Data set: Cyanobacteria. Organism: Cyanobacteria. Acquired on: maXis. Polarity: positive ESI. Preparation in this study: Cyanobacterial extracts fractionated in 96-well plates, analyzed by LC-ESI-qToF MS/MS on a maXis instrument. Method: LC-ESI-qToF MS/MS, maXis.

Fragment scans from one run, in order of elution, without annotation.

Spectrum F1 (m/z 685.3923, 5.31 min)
131.068 3
161.017 3
173.099 4
177.115 4
226.941 3
237.108 3
256.056 3
273.004 3
312.189 3
321.185 3
332.004 3
345.195 3
347.202 3
373.248 3
377.196 3
395.132 4
421.230 3
426.232 3
443.216 3
453.224 3
470.672 5
540.073 4
562.574 3
587.930 3
610.197 3
642.341 3
648.824 4
685.393 100

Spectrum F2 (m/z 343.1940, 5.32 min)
121.063 5
155.084 5
171.007 6
174.066 6
178.118 5
182.073 7
185.072 6
189.161 6
233.074 5
240.116 10
269.039 5
273.162 7
277.098 8
282.199 5
301.144 8
309.207 5
318.213 6
321.131 7
321.183 6
327.339 5
332.185 6
340.677 7
341.206 7
343.193 100

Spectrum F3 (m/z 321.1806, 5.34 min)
135.075 4
143.016 4
152.053 4
179.968 5
189.038 10
191.107 4
195.095 4
201.039 4
205.086 6
218.166 4
233.068 5
237.101 4
239.837 4
242.280 4
243.031 6
243.290 5
251.074 4
259.097 4
277.087 4
293.085 4
299.164 4
302.250 4
305.174 5
318.230 4
319.133 4
319.184 4
319.223 9
321.180 100

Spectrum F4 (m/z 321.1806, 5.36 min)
100.990 6
144.062 9
145.015 6
151.071 6
167.071 6
189.045 10
196.083 6
205.103 7
212.889 6
215.065 8
218.095 6
225.090 6
233.071 16
235.132 6
245.077 6
251.074 6
259.107 6
273.180 6
278.098 6
280.037 7
282.112 6
285.213 7
285.966 8
309.105 6
311.113 8
319.112 6
319.220 28
321.181 100

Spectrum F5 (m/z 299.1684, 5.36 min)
93.069 10
105.067 7
106.075 8
107.086 8
111.075 6
122.070 7
136.085 7
139.040 9
144.055 7
145.017 7
145.046 9
146.057 8
147.115 7
152.056 7
162.968 7
167.107 7
170.958 7
186.997 8
193.063 7
212.895 6
217.135 7
233.059 9
254.168 8
261.213 7
265.016 6
283.277 7
295.109 6
299.168 100

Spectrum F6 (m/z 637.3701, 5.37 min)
111.079 45
239.107 46
251.093 51
260.917 60
312.209 49
327.201 54
329.156 49
331.177 52
397.298 49
425.262 53
433.188 52
449.266 48
454.674 55
458.847 46
477.228 55
492.231 51
499.304 54
505.268 49
507.216 45
508.288 52
518.199 57
519.268 48
524.839 45
584.759 52
619.361 48
634.434 66
635.445 81
637.375 100

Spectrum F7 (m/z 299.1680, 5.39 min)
105.071 4
107.086 3
111.037 4
126.040 3
145.018 3
147.045 3
151.103 4
152.010 4
162.972 5
168.063 6
168.110 4
189.042 7
190.049 5
232.940 5
233.222 3
245.118 4
251.077 4
256.082 4
256.142 4
259.056 3
277.092 6
279.152 4
279.226 3
281.164 3
297.196 4
297.243 3
299.167 100

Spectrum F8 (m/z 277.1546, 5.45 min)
95.083 5
116.027 8
121.065 5
125.090 6
135.078 6
142.997 5
145.048 7
149.048 5
163.141 5
164.029 5
166.078 6
169.097 5
193.968 5
211.976 5
212.083 6
223.097 7
233.061 6
233.971 7
235.123 5
237.071 6
242.182 7
243.221 5
246.113 6
247.198 5
269.101 7
275.109 5
275.199 5
277.154 100

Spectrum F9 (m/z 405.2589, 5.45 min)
104.969 8
105.073 8
117.067 9
129.066 9
131.082 8
143.087 8
145.096 7
147.081 9
147.122 8
150.973 8
155.090 9
157.097 10
167.082 9
173.141 8
174.137 7
200.109 8
203.178 8
215.180 15
215.201 8
257.190 15
276.210 9
298.157 8
321.214 9
341.213 8
390.261 8
396.185 10
403.218 24
405.260 100

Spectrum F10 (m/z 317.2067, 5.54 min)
91.055 8
95.095 5
99.085 6
105.071 7
109.098 7
117.069 7
127.147 6
162.895 6
165.130 6
172.001 7
201.124 6
203.106 6
208.858 6
217.139 6
222.228 6
233.089 6
240.988 7
244.026 6
249.098 6
277.160 6
279.175 6
286.688 6
297.175 7
299.201 6
301.213 6
315.102 14
315.223 56
317.208 100

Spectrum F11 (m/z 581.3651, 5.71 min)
127.113 9
134.086 10
163.108 9
171.057 9
171.081 11
175.074 10
191.140 9
217.156 9
231.097 9
254.124 10
277.177 10
283.177 18
288.917 11
299.144 9
385.225 11
416.263 13
417.001 10
422.882 9
451.688 9
465.334 9
477.220 14
482.771 9
493.916 10
498.230 11
524.326 9
564.418 9
569.455 9
581.366 100

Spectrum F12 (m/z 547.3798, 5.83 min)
115.954 8
134.100 8
136.929 9
191.083 8
199.091 7
226.029 10
238.093 9
289.217 7
309.179 9
318.175 9
319.130 9
320.123 8
323.139 8
337.861 7
343.220 9
346.187 7
347.793 9
368.224 9
374.214 9
379.318 10
405.277 8
444.169 9
468.004 8
474.182 11
507.239 9
514.338 7
522.795 11
547.379 100

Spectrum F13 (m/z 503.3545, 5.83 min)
115.056 12
178.089 10
193.066 8
202.079 10
213.072 10
229.062 7
230.108 7
243.022 10
249.088 9
261.187 10
267.101 10
268.159 10
302.216 9
359.198 7
377.108 8
377.927 8
395.187 8
420.209 8
429.184 8
459.167 13
461.311 10
486.333 7
492.259 9
500.395 8
501.250 8
503.354 100

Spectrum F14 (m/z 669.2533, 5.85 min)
251.113 5
258.115 5
313.268 6
492.175 4
497.233 5
504.312 5
507.372 5
508.164 7
508.366 4
509.210 6
510.228 5
519.188 6
523.196 14
533.216 7
539.224 7
540.233 8
541.243 5
551.226 11
552.225 6
553.212 8
554.205 4
568.233 21
569.233 9
572.480 4
583.269 5
595.216 5
623.249 5
669.257 100

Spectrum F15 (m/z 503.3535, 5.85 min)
94.044 8
127.145 9
133.102 9
148.119 10
159.086 7
194.954 9
212.106 7
212.875 9
239.083 9
245.109 7
270.131 8
271.202 7
273.008 7
284.126 7
301.974 7
302.846 8
338.059 7
338.136 10
357.191 7
373.214 7
378.185 8
381.057 7
439.150 8
445.143 7
445.256 8
459.334 9
476.690 9
503.358 100

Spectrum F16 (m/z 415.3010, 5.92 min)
121.098 8
143.154 10
145.097 8
146.117 7
149.097 8
165.092 10
169.082 7
187.106 8
190.080 11
196.009 8
209.935 7
220.939 8
221.185 10
249.189 8
265.827 8
319.184 9
321.136 9
330.994 8
335.102 8
344.317 10
344.686 10
356.214 8
357.827 9
396.285 9
396.689 9
413.177 11
413.250 8
415.302 100

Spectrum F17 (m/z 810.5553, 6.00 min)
97.030 33
131.089 31
135.079 36
184.120 36
191.033 41
260.191 26
274.895 25
291.289 24
319.198 27
341.269 26
349.205 27
376.266 25
377.247 31
388.835 31
412.061 27
429.209 35
466.365 32
487.009 27
571.447 24
634.772 29
709.937 28
731.534 27
738.803 26
770.431 25
773.788 27
793.531 26
795.003 31
810.552 100

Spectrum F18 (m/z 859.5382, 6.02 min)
129.052 4
193.126 4
194.079 4
199.097 5
251.238 4
280.127 5
302.177 4
376.061 4
415.056 4
439.216 6
470.129 3
496.782 4
516.104 4
531.357 4
642.245 4
682.773 3
772.492 4
783.768 4
786.757 4
796.119 4
807.979 4
815.388 4
817.250 5
855.508 4
855.574 5
856.617 5
857.484 4
859.532 100

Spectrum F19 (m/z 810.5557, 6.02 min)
133.083 28
147.081 25
150.143 32
165.084 28
202.000 25
207.135 24
226.943 28
241.087 27
277.034 23
277.170 23
292.231 33
381.348 24
430.942 31
459.897 29
466.188 32
469.391 28
470.387 29
476.272 23
510.328 25
527.159 24
562.848 24
598.299 24
641.363 23
784.453 29
793.684 27
807.448 31
809.037 32
810.551 100

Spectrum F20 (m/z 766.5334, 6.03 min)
158.021 21
158.961 16
247.209 30
248.206 16
255.156 18
290.264 17
318.871 17
335.247 15
347.266 16
353.225 16
356.900 17
363.211 14
392.131 14
394.179 15
403.124 16
405.245 16
449.191 15
457.122 16
459.291 17
467.332 14
498.260 14
541.351 14
544.932 14
571.308 15
583.042 18
751.865 15
763.432 16
766.527 100

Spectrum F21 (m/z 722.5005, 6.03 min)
133.081 36
149.093 47
165.099 39
197.057 32
209.112 56
229.149 43
247.202 30
291.170 32
302.219 30
304.149 35
308.074 31
330.280 32
375.185 31
381.134 42
382.129 32
391.240 30
392.202 32
392.698 34
462.697 43
475.855 32
484.188 39
499.078 33
526.273 35
561.281 32
588.033 33
655.284 33
658.814 35
722.503 100

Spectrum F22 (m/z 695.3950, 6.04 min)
148.082 9
183.042 8
185.075 9
199.080 8
201.949 9
211.127 10
263.130 8
288.919 9
313.279 8
333.173 10
345.181 10
358.120 10
402.744 9
406.893 8
425.168 9
459.244 9
534.868 10
599.317 9
601.868 8
608.090 11
619.381 8
630.266 9
656.788 8
657.390 9
692.515 9
693.394 12
693.469 8
695.396 100

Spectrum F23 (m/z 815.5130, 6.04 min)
107.082 2
113.098 1
226.952 2
271.136 1
302.115 1
363.094 1
487.399 1
529.418 2
542.411 1
555.318 1
558.950 1
564.176 1
634.350 2
658.272 2
674.095 1
677.665 2
677.753 1
691.773 2
728.435 2
734.324 2
772.176 1
794.334 2
811.558 6
812.360 2
812.567 3
813.266 1
813.437 2
815.511 100

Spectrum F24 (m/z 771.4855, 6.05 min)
214.096 2
235.239 3
243.069 2
267.045 2
273.214 2
276.120 3
292.115 2
313.273 3
330.132 2
339.088 3
354.161 2
366.203 2
413.221 2
419.222 2
423.954 3
437.207 2
443.082 2
478.290 2
513.304 2
522.708 2
533.235 2
554.357 3
620.620 3
759.837 2
762.880 2
767.534 4
767.703 2
771.485 100

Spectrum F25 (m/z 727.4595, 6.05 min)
173.096 3
230.165 2
242.303 3
243.125 3
274.057 3
303.136 3
337.214 3
394.736 3
439.303 3
455.252 3
479.222 3
551.825 3
570.195 3
584.417 3
587.284 3
622.361 3
641.166 3
641.340 5
642.386 3
650.335 3
670.358 3
670.910 3
703.803 3
723.512 3
724.509 3
725.311 3
725.496 3
727.458 100

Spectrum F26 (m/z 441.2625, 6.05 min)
97.024 7
105.067 8
109.064 8
111.039 9
121.059 8
155.011 8
160.054 8
171.002 8
177.112 8
225.076 8
239.178 9
253.059 7
256.882 8
285.869 7
288.926 8
333.209 8
351.701 13
367.190 9
380.194 7
397.672 8
403.200 8
417.248 7
425.296 8
430.268 7
438.272 8
438.786 11
439.128 8
441.263 100

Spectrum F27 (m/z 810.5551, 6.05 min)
115.041 8
131.073 8
135.077 8
147.081 9
177.120 17
247.203 11
249.217 12
250.104 11
267.182 12
273.221 8
282.945 9
291.230 24
292.244 9
293.228 9
361.071 11
371.278 9
426.211 8
429.126 9
433.089 8
451.822 8
509.829 9
517.149 9
578.701 9
705.456 8
711.278 16
764.838 9
807.577 9
810.555 100

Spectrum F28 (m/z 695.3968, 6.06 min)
97.067 8
139.047 9
186.086 6
259.950 8
260.178 7
313.283 9
337.053 7
347.191 7
365.194 7
388.155 6
401.076 8
409.112 7
415.250 7
434.183 8
453.173 7
483.707 8
486.811 7
567.319 7
577.131 8
610.723 8
617.228 8
646.312 8
655.283 7
686.831 7
692.356 10
692.405 7
693.306 7
695.392 100

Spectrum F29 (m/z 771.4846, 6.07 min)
129.055 1
159.973 1
171.054 1
200.103 1
201.093 1
214.119 1
226.952 1
259.110 1
271.149 1
313.269 1
355.180 1
358.900 1
374.946 1
375.243 1
404.011 1
454.220 1
460.263 1
465.273 1
490.211 1
659.340 1
685.373 2
709.814 1
751.411 1
767.444 1
767.543 1
768.534 4
769.415 1
771.486 100

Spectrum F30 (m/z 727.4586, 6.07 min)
177.163 2
226.940 2
243.072 2
243.097 2
288.916 3
321.095 2
331.174 2
369.191 2
381.131 2
385.193 2
387.251 2
427.811 2
435.233 2
438.369 2
601.325 2
605.280 2
636.944 2
641.363 2
643.361 2
647.420 2
654.025 2
655.314 2
669.400 2
671.235 2
699.285 2
723.515 3
724.412 2
727.458 100

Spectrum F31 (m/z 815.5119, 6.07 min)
127.122 2
133.095 4
144.984 2
165.068 2
214.052 3
220.078 3
247.209 3
253.122 2
293.170 3
363.086 3
392.075 2
402.225 2
421.148 2
447.265 2
466.282 2
466.364 2
480.237 2
521.212 3
567.215 2
605.692 2
637.836 2
651.346 2
664.112 2
739.998 2
756.729 2
769.110 2
802.934 2
815.509 100

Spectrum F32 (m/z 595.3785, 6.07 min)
146.081 7
147.083 7
225.087 7
227.108 9
229.125 7
240.111 7
263.205 7
264.116 8
289.183 8
308.185 7
320.265 6
325.189 6
335.159 7
348.156 7
349.160 6
364.263 6
366.164 7
370.190 8
387.936 7
395.163 7
417.228 7
423.483 9
544.300 10
570.281 7
576.333 9
577.495 6
593.345 8
595.376 100

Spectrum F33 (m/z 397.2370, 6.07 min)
119.082 7
166.080 9
173.877 7
199.082 8
200.098 7
213.052 7
232.181 8
269.101 8
273.191 7
283.270 7
295.184 8
296.170 8
299.175 7
305.177 8
310.142 10
312.129 10
321.252 8
323.182 9
328.008 8
374.202 7
381.134 7
388.776 9
394.724 16
395.198 8
395.228 10
395.337 10
395.729 7
397.238 100

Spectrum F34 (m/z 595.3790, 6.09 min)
110.100 6
123.088 6
157.104 6
175.105 6
179.102 5
190.076 5
197.098 6
201.047 6
211.144 6
212.120 5
227.125 6
257.140 6
258.102 5
262.911 5
266.089 5
277.150 5
281.127 5
295.109 7
322.960 5
327.943 6
385.150 6
447.227 5
451.268 5
514.689 6
526.199 6
560.352 5
593.243 6
595.378 100

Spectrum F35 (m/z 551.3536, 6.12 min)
90.979 6
148.860 6
186.086 6
208.949 6
223.168 6
320.653 7
367.041 6
380.823 6
384.728 7
422.230 6
433.204 6
448.402 6
451.255 8
464.252 6
479.235 7
480.240 9
492.210 6
495.199 6
508.239 7
509.698 6
518.298 7
519.318 8
521.251 12
522.258 6
523.230 6
534.232 6
536.208 7
551.354 100

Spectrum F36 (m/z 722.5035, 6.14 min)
133.080 6
135.077 10
163.072 6
166.093 6
187.032 5
198.188 6
209.114 5
210.125 5
243.171 5
247.204 11
248.206 5
249.214 5
258.086 6
265.170 5
289.214 6
291.230 17
292.176 5
311.191 5
346.150 6
370.133 5
439.145 5
489.304 5
585.077 5
638.232 7
664.251 5
677.412 5
705.476 8
722.503 100

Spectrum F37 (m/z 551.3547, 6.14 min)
136.929 5
161.098 5
303.137 4
329.073 5
330.392 5
371.371 5
375.197 4
379.903 4
387.298 5
417.074 5
428.182 5
433.085 5
442.325 5
448.238 5
453.217 4
463.091 6
477.198 7
480.251 4
481.124 4
488.288 4
492.212 7
517.262 5
521.258 8
523.227 5
524.255 4
532.244 5
547.714 6
551.353 100

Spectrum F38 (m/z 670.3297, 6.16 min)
152.064 9
194.973 10
204.070 9
233.022 9
259.062 12
276.230 10
341.217 11
343.102 9
348.038 10
350.892 10
371.171 9
380.190 9
430.199 9
439.863 10
535.265 9
537.173 10
537.265 9
543.349 9
608.247 9
615.494 10
623.256 9
627.357 9
652.287 10
654.602 10
660.865 9
666.474 9
668.804 9
670.332 100

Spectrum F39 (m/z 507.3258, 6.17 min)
147.105 7
157.102 9
179.003 6
230.110 6
236.140 9
264.964 6
267.140 7
283.143 6
287.143 6
304.066 6
306.163 7
311.219 8
313.301 6
350.187 9
359.666 6
372.887 7
374.022 6
389.683 6
391.182 6
422.199 6
445.268 6
445.806 7
449.789 11
451.793 7
459.479 7
499.194 6
504.343 7
507.328 100

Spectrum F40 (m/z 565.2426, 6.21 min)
358.188 5
449.194 4
463.205 5
464.220 7
475.258 4
478.233 4
479.214 4
493.249 5
494.237 4
507.199 5
508.240 3
509.253 4
519.201 5
520.248 3
521.215 21
522.221 23
523.222 6
524.237 5
536.243 7
537.252 8
538.249 6
547.237 7
548.242 5
550.217 31
551.221 13
552.222 5
563.264 5
565.242 100

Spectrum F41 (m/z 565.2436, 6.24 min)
113.096 3
198.115 3
365.175 3
421.205 4
450.250 4
477.222 5
478.237 4
493.268 4
502.257 3
505.220 5
507.187 5
508.250 6
509.257 5
519.234 3
521.215 17
522.223 10
523.223 5
531.233 3
536.242 14
537.249 6
538.253 5
547.231 10
548.234 4
549.244 4
550.222 28
551.219 15
552.225 4
565.243 100

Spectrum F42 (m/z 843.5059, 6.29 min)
99.075 8
167.084 11
197.136 9
268.961 8
275.159 9
291.160 8
313.271 17
327.191 8
335.221 17
339.176 8
362.036 10
429.827 9
475.165 9
490.198 9
505.268 8
523.008 9
611.249 9
634.862 8
674.761 10
679.511 8
679.703 10
712.781 8
750.441 10
754.962 9
782.386 10
839.566 26
840.565 29
843.505 100

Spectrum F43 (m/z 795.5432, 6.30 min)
119.089 10
129.070 10
131.084 9
226.956 9
242.920 8
262.911 8
277.094 12
315.005 10
349.067 9
353.147 9
362.176 8
419.177 8
420.188 8
449.220 10
492.192 8
508.266 8
521.257 8
541.323 8
589.171 10
599.277 8
607.138 8
623.270 8
707.451 10
717.300 8
733.289 8
770.849 11
775.476 10
795.539 100

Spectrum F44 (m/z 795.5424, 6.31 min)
133.060 6
149.088 7
158.965 6
226.945 6
237.116 6
239.236 6
240.052 6
247.213 6
289.142 7
290.023 7
303.153 6
317.134 8
322.248 7
322.999 7
361.226 6
363.207 7
399.145 9
405.204 8
441.224 6
498.202 6
543.273 6
599.355 6
691.385 7
724.819 7
755.093 6
758.350 7
780.310 7
795.542 100

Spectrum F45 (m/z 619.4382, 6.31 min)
131.079 11
133.085 10
143.087 11
147.090 10
154.075 11
173.153 9
174.024 10
177.112 22
201.121 11
207.104 18
220.938 9
261.155 9
266.157 9
275.191 11
289.175 16
292.233 16
307.207 9
313.174 11
327.111 10
414.860 10
427.971 9
442.692 10
466.948 11
479.278 10
617.330 10
617.376 13
617.425 18
619.435 100

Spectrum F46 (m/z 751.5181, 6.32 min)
120.083 12
129.064 10
185.112 9
218.098 14
237.086 12
267.126 9
327.129 10
331.166 9
335.250 11
352.189 9
354.179 9
356.288 8
375.250 8
382.245 10
400.160 8
426.137 10
493.230 8
497.322 10
499.264 9
523.326 9
524.237 9
666.796 8
708.340 9
729.870 10
737.395 8
740.387 9
749.840 10
751.511 100

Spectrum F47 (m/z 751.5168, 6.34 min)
187.152 6
221.140 5
226.949 7
232.172 7
260.012 9
282.193 10
289.197 6
329.156 6
333.246 7
343.220 7
362.935 7
380.132 7
385.162 5
435.217 9
439.199 7
464.244 6
468.792 6
479.196 7
491.296 6
511.250 6
568.178 6
600.357 7
632.928 6
683.436 10
718.890 6
736.878 6
748.208 6
751.516 100

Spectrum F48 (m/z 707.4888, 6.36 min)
107.963 7
147.112 6
161.116 6
167.085 7
177.102 7
234.190 7
241.208 7
269.121 6
271.202 7
276.114 7
286.159 6
291.194 7
306.142 8
317.100 8
359.202 6
367.938 7
375.289 7
550.736 9
554.695 7
564.105 6
622.397 6
639.403 7
653.237 6
665.052 7
673.300 8
690.314 8
703.536 11
707.487 100

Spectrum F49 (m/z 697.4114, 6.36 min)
129.986 11
133.072 13
151.076 9
164.925 15
177.107 9
187.010 10
226.954 9
245.187 10
265.117 11
276.978 9
288.926 11
289.177 10
301.130 9
309.088 9
313.273 10
327.148 12
377.193 9
483.339 11
485.218 9
581.299 9
586.306 9
591.212 9
596.820 11
614.310 9
637.267 9
645.730 9
695.400 18
697.408 100

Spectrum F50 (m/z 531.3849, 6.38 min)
207.135 6
211.052 6
211.127 7
247.201 5
251.106 6
262.089 5
265.152 6
265.259 5
291.235 5
309.186 7
340.291 5
343.220 6
351.899 6
353.188 6
357.298 6
358.305 6
381.239 6
403.237 6
415.295 5
419.186 8
431.279 6
463.305 5
490.705 7
513.232 6
529.317 9
529.379 21
529.826 6
531.385 100

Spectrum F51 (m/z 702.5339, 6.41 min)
131.069 16
148.087 16
161.119 24
189.085 17
214.919 18
220.936 17
233.083 14
237.010 15
270.069 14
288.899 15
307.183 16
315.281 16
352.105 14
414.108 14
415.250 16
419.186 27
456.519 15
465.193 18
578.219 18
607.016 14
612.097 14
615.268 14
641.298 14
685.500 27
697.908 15
699.406 21
700.455 14
702.535 100
